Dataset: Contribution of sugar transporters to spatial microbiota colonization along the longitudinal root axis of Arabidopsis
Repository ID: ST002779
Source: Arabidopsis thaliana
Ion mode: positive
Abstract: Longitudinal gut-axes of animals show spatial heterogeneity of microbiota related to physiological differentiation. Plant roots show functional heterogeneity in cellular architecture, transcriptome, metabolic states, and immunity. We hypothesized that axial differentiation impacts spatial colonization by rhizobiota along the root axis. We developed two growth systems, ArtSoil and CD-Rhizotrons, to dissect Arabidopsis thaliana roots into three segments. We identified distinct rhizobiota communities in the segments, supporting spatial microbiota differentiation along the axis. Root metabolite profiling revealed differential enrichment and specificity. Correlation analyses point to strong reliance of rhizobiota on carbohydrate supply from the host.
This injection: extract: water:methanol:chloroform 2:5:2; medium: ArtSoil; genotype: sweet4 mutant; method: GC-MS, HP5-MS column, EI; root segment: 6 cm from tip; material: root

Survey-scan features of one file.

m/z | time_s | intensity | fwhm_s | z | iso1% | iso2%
73.1 | 476 | 1.9e5 | 2 | 1 | 10 | -
184.0 | 476 | 1.2e5 | 1 | 1 | 11 | 4
134.0 | 476 | 8.5e4 | 2 | 1 | 11 | 21
110.0 | 476 | 6.8e4 | 1 | 1 | 6 | -
281.0 | 478 | 1.9e4 | 1 | 1 | 30 | 20
71.1 | 479 | 1.7e4 | 2 | - | - | -
144.1 | 480 | 3.0e5 | 2 | 1 | 14 | 5
73.1 | 480 | 1.0e5 | 2 | 1 | 11 | -
218.1 | 480 | 6.7e4 | 2 | 1 | 24 | 9
133.0 | 483 | 1.5e4 | 2 | - | - | -
281.0 | 490 | 1.1e5 | 2 | 1 | 28 | 18
369.1 | 490 | 3.5e4 | 1 | 1 | 39 | 25
189.1 | 490 | 7.6e4 | 1 | 1 | 20 | 12
171.0 | 491 | 7.7e4 | 2 | 1 | 19 | 16
99.0 | 491 | 1.6e4 | 2 | - | - | -
73.1 | 497 | 8.7e4 | 2 | - | - | -
117.1 | 497 | 4.3e4 | 1 | 1 | 16 | -
116.1 | 497 | 2.1e4 | 1 | - | - | -
131.1 | 497 | 6.0e4 | 1 | 1 | 13 | -
105.0 | 499 | 2.8e4 | 2 | - | - | -
135.0 | 499 | 2.7e4 | 1 | 1 | 17 | 6
179.0 | 500 | 5.6e4 | 1 | 1 | 17 | 5
66.0 | 505 | 1.8e4 | 2 | - | - | -
175.1 | 505 | 7.0e5 | 1 | 1 | 14 | 1
190.1 | 505 | 1.3e5 | 1 | 1 | 16 | 1
91.1 | 505 | 2.9e4 | 2 | 1 | 10 | 7
65.0 | 505 | 2.0e4 | 2 | - | - | -
80.0 | 505 | 1.7e4 | 2 | - | - | -
119.1 | 505 | 1.5e4 | 2 | 1 | 11 | -
115.0 | 506 | 1.6e4 | 2 | - | - | -
132.1 | 507 | 3.6e4 | 2 | - | - | -
116.0 | 507 | 3.0e4 | 2 | - | - | -
85.1 | 507 | 3.5e4 | 2 | 1 | 11 | -
71.1 | 507 | 2.5e4 | 2 | - | - | -
201.1 | 508 | 2.9e4 | 1 | 1 | 18 | 7
117.0 | 508 | 1.9e4 | 4 | - | - | -
131.0 | 510 | 2.6e4 | 2 | - | - | -
84.1 | 511 | 1.5e4 | 2 | - | - | -
174.1 | 514 | 2.0e5 | 1 | 1 | 19 | 9
100.1 | 514 | 2.2e4 | 1 | - | - | -
86.0 | 514 | 1.8e4 | 1 | - | - | -
158.1 | 517 | 7.5e4 | 1 | 1 | 16 | 6
71.1 | 518 | 5.9e4 | 2 | - | - | -
99.1 | 518 | 1.4e4 | 1 | - | - | -
85.1 | 519 | 4.7e4 | 2 | 1 | 10 | -
113.1 | 519 | 1.3e4 | 2 | - | - | -
205.1 | 519 | 2.2e5 | 2 | 1 | 22 | -
117.0 | 519 | 8.2e4 | 2 | 1 | 16 | -
103.0 | 519 | 7.2e4 | 2 | 1 | 15 | -
218.1 | 519 | 4.6e4 | 1 | 1 | 24 | 12
204.1 | 519 | 2.1e4 | 1 | - | - | -
129.0 | 519 | 1.5e4 | 2 | - | - | -
203.1 | 519 | 1.4e4 | 2 | - | - | -
147.1 | 519 | 4.9e5 | 2 | 1 | 16 | 11
131.0 | 519 | 1.1e5 | 2 | - | - | -
163.0 | 519 | 2.2e4 | 2 | 1 | 20 | -
166.9 | 519 | 1.9e4 | 2 | 1 | 14 | -
87.0 | 519 | 1.6e4 | 2 | - | - | -
178.0 | 519 | 1.4e4 | 1 | - | - | -
107.0 | 519 | 1.4e4 | 2 | - | - | -
299.1 | 520 | 8.4e6 | 2 | - | - | -
300.1 | 520 | 3.0e6 | 2 | - | - | -
314.1 | 520 | 2.2e6 | 2 | 1 | 26 | 14
301.1 | 520 | 1.7e6 | 2 | 1 | 17 | 5
73.1 | 520 | 1.4e6 | 2 | 1 | 9 | 8
283.0 | 520 | 6.7e5 | 2 | 1 | 24 | 15
207.0 | 520 | 5.4e5 | 2 | 1 | 22 | 17
133.0 | 520 | 4.1e5 | 2 | 1 | 17 | -
193.0 | 520 | 3.8e5 | 2 | 1 | 19 | 21
191.0 | 520 | 3.1e5 | 2 | 1 | 21 | -
211.0 | 520 | 2.6e5 | 2 | 1 | 15 | 8
225.0 | 520 | 2.6e5 | 2 | 1 | 18 | -
135.0 | 520 | 1.4e5 | 2 | 1 | 12 | -
189.0 | 520 | 9.2e4 | 2 | 1 | 24 | -
227.0 | 520 | 8.5e4 | 2 | 1 | 16 | 8
269.0 | 520 | 8.4e4 | 2 | 1 | 23 | 13
151.0 | 520 | 8.2e4 | 2 | 1 | 12 | 13
221.1 | 520 | 7.7e4 | 2 | 1 | 22 | 20
115.0 | 520 | 5.5e4 | 2 | - | - | -
180.9 | 520 | 5.3e4 | 2 | 1 | 14 | 22
119.0 | 520 | 5.3e4 | 2 | - | - | -
177.0 | 520 | 4.7e4 | 1 | - | - | -
137.0 | 520 | 4.3e4 | 2 | 1 | 12 | 10
179.0 | 520 | 4.2e4 | 2 | 1 | 22 | -
253.0 | 520 | 3.7e4 | 2 | 1 | 23 | -
165.0 | 520 | 3.6e4 | 2 | 1 | 19 | -
121.0 | 520 | 3.6e4 | 2 | 1 | 12 | 28
267.0 | 520 | 3.5e4 | 2 | 1 | 28 | -
255.0 | 520 | 3.0e4 | 2 | 1 | 20 | 10
105.0 | 520 | 2.7e4 | 2 | - | - | -
132.1 | 520 | 2.3e4 | 1 | - | - | -
197.0 | 520 | 1.6e4 | 2 | 1 | 14 | 15
61.0 | 520 | 1.5e4 | 2 | 1 | 7 | 19
71.1 | 524 | 1.6e4 | 2 | - | - | -
85.1 | 524 | 1.4e4 | 2 | - | - | -
71.1 | 528 | 1.6e4 | 3 | - | - | -
180.0 | 530 | 2.7e4 | 2 | 1 | 16 | 6
136.0 | 530 | 1.4e4 | 1 | 1 | 14 | 6
158.1 | 532 | 7.6e4 | 1 | 1 | 15 | 5
117.0 | 532 | 1.6e4 | 2 | 1 | 15 | -
